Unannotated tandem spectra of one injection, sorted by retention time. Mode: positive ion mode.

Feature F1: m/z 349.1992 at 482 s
(67.9171,132),(83.9207,49),(117.9695,55),
(171.1888,56),(176.8035,58),(272.0553,62),
(349.1994,999)

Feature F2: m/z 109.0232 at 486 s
(61.0507,401),(67.0552,992),(68.0505,999),
(70.9427,630),(90.9485,537)

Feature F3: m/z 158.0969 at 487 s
(55.9353,40),(78.9979,148),(97.0084,600),
(106.9927,451),(120.0242,67),(125.0031,964),
(130.0085,117),(141.0184,74),(148.0189,145),
(158.0969,999)

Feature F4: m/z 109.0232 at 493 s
(67.0552,999),(68.0504,697),(81.0710,530),
(87.0050,522)

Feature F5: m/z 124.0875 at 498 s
(96.0452,316),(112.0400,321),(124.0875,999)

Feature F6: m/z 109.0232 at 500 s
(67.0551,999),(68.0507,685),(70.9429,594),
(72.9381,537),(81.0707,655),(87.0046,563)

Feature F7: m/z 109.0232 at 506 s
(63.9507,443),(67.0552,999),(68.0505,592),
(68.9305,349),(72.9379,727),(87.0049,527)

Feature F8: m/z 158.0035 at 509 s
(55.9354,49),(78.9979,163),(97.0084,624),
(106.9927,480),(120.0244,104),(125.0031,999),
(130.0087,122),(141.0187,63),(148.0192,166)

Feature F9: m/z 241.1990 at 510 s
(55.0551,49),(75.0270,392),(93.0375,999),
(116.0533,223),(181.0506,43),(200.2014,65),
(213.1666,41),(241.1995,232)

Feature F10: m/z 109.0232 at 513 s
(67.0553,999),(68.0504,629),(81.0712,720)

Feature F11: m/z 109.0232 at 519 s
(67.0551,999),(68.0504,529),(72.9380,355),
(81.0711,351)

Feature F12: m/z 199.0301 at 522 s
(55.9355,133),(74.0975,286),(78.9979,130),
(97.0085,336),(100.0765,49),(106.9927,570),
(125.0032,999),(128.9511,81),(130.0085,91),
(148.0188,131),(158.0035,524),(176.0141,257)

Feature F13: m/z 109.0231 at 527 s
(67.0553,999),(68.0504,454)

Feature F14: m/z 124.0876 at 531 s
(59.0877,111),(96.0454,212),(112.0400,401),
(124.0875,999)

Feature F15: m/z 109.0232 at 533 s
(67.0551,999),(68.0504,806),(69.9263,338),
(70.9428,427),(81.0709,398),(89.8896,445)

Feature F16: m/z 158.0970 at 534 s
(55.9353,47),(78.9979,183),(97.0085,639),
(106.9928,490),(120.0242,57),(125.0032,948),
(130.0083,126),(141.0186,69),(148.0191,173),
(158.0970,999)

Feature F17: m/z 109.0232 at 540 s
(67.0551,999),(68.0503,458),(68.9291,475),
(72.9380,777),(81.0709,389),(87.0051,371),
(91.9720,382)

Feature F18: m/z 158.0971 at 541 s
(55.9354,41),(78.9980,157),(97.0084,636),
(106.9927,423),(120.0242,88),(125.0031,918),
(130.0083,87),(141.0185,57),(148.0188,167),
(158.0970,999)

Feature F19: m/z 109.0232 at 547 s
(67.0552,999),(68.0504,772),(72.9380,695),
(75.0461,496),(81.0707,591),(87.0050,394)

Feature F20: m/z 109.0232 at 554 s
(55.9352,345),(67.0552,724),(68.0505,999),
(70.9430,429),(72.9383,777),(81.0706,413),
(87.0050,530)

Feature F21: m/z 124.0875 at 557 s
(68.0505,71),(68.0723,217),(96.0454,129),
(112.0402,302),(124.0877,999)

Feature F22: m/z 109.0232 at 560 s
(67.0552,999),(68.0505,652),(72.9381,682),
(81.0712,464)

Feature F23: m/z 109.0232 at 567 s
(67.0551,999),(68.0504,328),(71.9412,442),
(72.9381,500),(81.0709,357),(87.0049,490)

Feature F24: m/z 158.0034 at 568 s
(58.0661,50),(78.9982,154),(97.0085,691),
(106.9927,456),(120.0240,115),(125.0032,999),
(130.0085,133),(141.0185,43),(148.0190,221),
(158.0030,42)

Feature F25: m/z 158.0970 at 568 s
(55.9353,46),(78.9979,129),(97.0084,647),
(106.9926,416),(112.1128,40),(120.0243,82),
(125.0031,840),(130.0085,139),(141.0188,68),
(148.0191,166),(158.0970,999)

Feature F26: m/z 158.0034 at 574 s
(78.9980,165),(97.0084,713),(106.9926,474),
(120.0241,82),(125.0031,999),(130.0085,119),
(141.0189,58),(148.0190,196)

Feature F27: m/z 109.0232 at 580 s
(57.9563,338),(67.0550,999),(68.0504,966),
(72.9380,893),(81.0707,422),(85.0819,473),
(91.0811,428)

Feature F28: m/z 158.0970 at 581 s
(55.9354,62),(78.9980,138),(97.0085,478),
(106.9927,375),(117.9598,32),(120.0241,72),
(125.0031,738),(130.0087,108),(141.0188,59),
(148.0191,120),(158.0970,999)

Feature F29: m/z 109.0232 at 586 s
(67.0553,999),(68.0503,593),(70.9428,585),
(72.9380,861),(90.9490,463)

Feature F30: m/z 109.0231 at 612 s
(67.0552,999),(68.0504,621),(71.9412,401),
(72.9381,447),(77.0302,333),(81.0709,443),
(90.9484,457)

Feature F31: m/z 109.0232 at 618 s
(67.0552,529),(68.0504,804),(69.8937,316),
(72.9381,999),(81.0710,396),(87.0050,287)

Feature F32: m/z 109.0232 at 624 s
(67.0552,999),(68.0504,658),(70.9426,357),
(72.9382,957),(81.0707,376),(87.0051,839),
(90.9483,608)

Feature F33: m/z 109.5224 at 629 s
(72.9381,999),(80.7669,621),(82.3713,588),
(87.0049,935)

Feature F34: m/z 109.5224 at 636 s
(59.9046,881),(72.9380,999),(87.8692,750)

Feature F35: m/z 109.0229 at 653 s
(57.9189,338),(67.0551,999),(68.0504,751),
(72.9380,719),(87.0045,450),(90.9485,625)

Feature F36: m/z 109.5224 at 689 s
(61.0060,376),(72.9383,999),(87.0048,510)

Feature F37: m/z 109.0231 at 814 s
(68.0504,999),(72.9382,722),(87.0046,531)

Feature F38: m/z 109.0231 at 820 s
(68.0504,999),(69.0474,518),(72.9380,937)

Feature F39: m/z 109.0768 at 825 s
(56.8838,21),(59.1318,24),(72.9380,44),
(96.7242,63),(109.0768,999)

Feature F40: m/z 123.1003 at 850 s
(79.0552,9),(82.0533,18),(82.0660,9),
(83.0610,28),(123.1003,999)

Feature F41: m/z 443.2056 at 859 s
(142.9388,107),(228.1411,72),(443.2074,999)

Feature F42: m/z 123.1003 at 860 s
(67.3169,40),(83.0612,31),(123.1003,999)

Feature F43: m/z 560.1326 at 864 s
(174.8234,34),(242.1979,38),(309.8844,38),
(398.1393,38),(560.1332,999)

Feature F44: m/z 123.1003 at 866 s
(81.0709,8),(83.0612,18),(123.1005,999)

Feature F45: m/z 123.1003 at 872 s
(82.0532,21),(83.0611,22),(123.1003,999)

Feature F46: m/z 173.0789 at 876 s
(58.0661,89),(68.9784,78),(86.0973,150),
(90.9777,112),(100.1127,56),(128.1433,51),
(132.0811,130),(144.0812,48),(145.0981,110),
(173.0789,999)

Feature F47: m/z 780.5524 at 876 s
(55.0552,184),(56.0505,54),(57.0709,331),
(67.0552,439),(69.0708,122),(71.0740,170),
(71.0865,229),(79.0553,71),(81.0709,351),
(83.0866,111),(85.1020,79),(86.0973,958),
(95.0864,233),(109.1021,97),(146.9822,999),
(184.0731,128),(575.5056,54),(780.5521,726)

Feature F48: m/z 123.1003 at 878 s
(72.0024,5),(82.0534,12),(82.0661,13),
(83.0613,19),(123.1004,999)

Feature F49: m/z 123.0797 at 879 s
(82.0534,999),(83.0612,129),(87.9968,41)

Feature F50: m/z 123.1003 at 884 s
(80.0586,7),(82.0534,12),(82.0660,10),
(83.0613,12),(104.0018,6),(123.1004,999)

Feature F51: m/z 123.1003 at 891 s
(56.0440,5),(82.0534,14),(82.0659,6),
(83.0613,19),(108.0684,5),(108.0769,6),
(123.1005,999)

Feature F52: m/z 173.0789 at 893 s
(58.0661,160),(86.0974,104),(90.9774,123),
(100.1127,61),(118.0655,84),(132.0812,206),
(145.0984,120),(145.9134,62),(159.1046,66),
(173.0791,999)

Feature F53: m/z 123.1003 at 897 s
(82.0534,39),(82.0659,9),(83.0612,23),
(123.1004,999)

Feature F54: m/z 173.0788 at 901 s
(58.0662,170),(86.0971,107),(90.9775,135),
(118.0662,57),(132.0815,177),(145.0978,88),
(173.0789,999)

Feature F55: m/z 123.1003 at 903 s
(82.0535,12),(83.0612,22),(123.1005,999)

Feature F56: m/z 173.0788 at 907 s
(58.0659,150),(86.0970,135),(90.9771,170),
(102.0559,99),(132.0813,178),(145.0976,102),
(173.0786,999)

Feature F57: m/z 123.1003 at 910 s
(80.0584,6),(82.0535,15),(82.0659,8),
(83.0612,18),(101.9645,5),(123.1005,999)

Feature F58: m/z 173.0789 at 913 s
(58.0661,74),(60.0210,56),(86.0973,82),
(90.9775,163),(132.0816,188),(145.0979,82),
(173.0789,999)

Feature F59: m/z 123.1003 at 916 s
(80.0584,8),(82.0534,31),(82.0658,7),
(83.0613,24),(123.1005,999)

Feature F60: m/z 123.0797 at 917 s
(61.0556,324),(69.0474,472),(82.0535,714),
(82.0659,485),(83.0610,999)

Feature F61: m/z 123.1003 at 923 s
(79.0550,5),(82.0533,6),(82.0661,7),
(83.0613,16),(85.0510,5),(123.1003,999)

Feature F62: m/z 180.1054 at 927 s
(51.0038,15),(57.9357,34),(59.9558,15),
(60.0818,364),(96.9958,310),(115.0063,22),
(116.9725,71),(120.0116,69),(139.9881,80),
(148.8385,15),(180.1054,999)

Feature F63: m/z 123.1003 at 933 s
(58.9772,7),(80.0586,10),(82.0661,19),
(83.0612,20),(114.0053,7),(123.1004,999)

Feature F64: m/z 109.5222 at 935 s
(60.9728,824),(68.9903,999),(68.9936,932),
(70.0708,866),(78.0349,867)

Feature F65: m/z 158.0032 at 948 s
(55.9354,462),(72.9380,95),(78.9978,167),
(97.0083,677),(106.9926,514),(117.9601,40),
(120.0243,66),(125.0030,999),(128.9512,108),
(130.0084,80),(135.9458,50),(146.9620,78),
(148.0190,123)

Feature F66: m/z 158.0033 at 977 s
(55.9354,882),(70.9427,44),(72.9380,169),
(78.9979,175),(88.9694,56),(90.9485,96),
(97.0084,623),(106.9927,474),(107.9514,55),
(111.9691,75),(117.9602,47),(125.0030,999),
(125.9616,70),(128.9512,252),(135.9457,145),
(146.9618,160),(153.9562,83)

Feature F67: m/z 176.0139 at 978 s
(55.9354,613),(72.9380,98),(78.9979,120),
(88.9691,97),(90.9484,92),(97.0083,511),
(106.9926,521),(107.9513,50),(113.9642,47),
(125.0030,999),(125.9616,56),(128.9512,384),
(135.9458,185),(146.9616,288),(153.9561,106),
(158.0033,266),(158.9619,104),(176.0139,136)

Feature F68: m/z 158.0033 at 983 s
(55.9354,779),(70.9426,51),(72.9380,145),
(78.9978,141),(88.9693,54),(90.9485,55),
(97.0084,571),(106.9926,504),(111.9690,97),
(125.0030,999),(125.9614,42),(128.9512,199),
(135.9456,111),(146.9620,114),(153.9565,52)

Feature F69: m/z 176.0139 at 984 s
(55.9354,658),(70.9586,56),(72.9380,107),
(78.9979,99),(88.9693,110),(90.9486,74),
(97.0084,466),(106.9927,512),(107.9513,63),
(125.0030,999),(125.9614,65),(128.9513,371),
(135.9458,192),(146.9617,273),(153.9563,97),
(158.0033,237),(158.9616,71),(176.0136,133)

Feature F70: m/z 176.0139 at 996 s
(55.9354,594),(72.9381,118),(78.9979,109),
(88.9693,112),(90.9485,84),(97.0083,528),
(102.0556,44),(106.9926,508),(107.9509,62),
(125.0030,999),(125.9614,68),(128.9512,414),
(135.9457,168),(146.9617,254),(153.9562,103),
(158.0033,276),(158.9616,59),(176.0136,107)

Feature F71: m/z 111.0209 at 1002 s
(55.0553,999),(55.9353,364),(56.9658,853),
(57.9358,916),(69.1031,355),(70.9429,522),
(72.9382,931),(83.0501,865),(83.0610,304),
(88.0051,980),(90.9488,328),(97.0103,834)

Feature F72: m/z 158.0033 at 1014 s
(54.9478,40),(55.9354,571),(70.9427,80),
(72.9380,78),(78.9979,165),(88.9691,54),
(90.9486,58),(97.0083,612),(106.9926,493),
(111.9689,108),(125.0030,999),(128.9512,169),
(129.9791,56),(135.9458,84),(146.9617,117),
(153.9565,55)

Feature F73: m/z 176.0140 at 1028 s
(55.9354,584),(70.9588,45),(72.9380,87),
(78.9979,110),(88.9695,87),(90.9485,76),
(97.0084,493),(106.9926,497),(107.9510,55),
(125.0031,999),(125.9617,56),(128.9512,342),
(135.9457,170),(146.9617,226),(153.9563,92),
(158.0033,249),(158.9620,54),(176.0140,120)

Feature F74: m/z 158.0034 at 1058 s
(53.0396,43),(54.9479,63),(55.9354,602),
(70.9427,97),(72.9380,100),(78.9978,149),
(88.9531,56),(90.9484,47),(97.0083,684),
(106.9926,500),(111.9690,156),(125.0030,999),
(128.9512,150),(129.9792,53),(135.9457,77),
(146.9616,116),(153.9560,54)

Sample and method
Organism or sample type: Mus musculus domesticus
Mass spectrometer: Q Exactive
Material: serum
Dataset: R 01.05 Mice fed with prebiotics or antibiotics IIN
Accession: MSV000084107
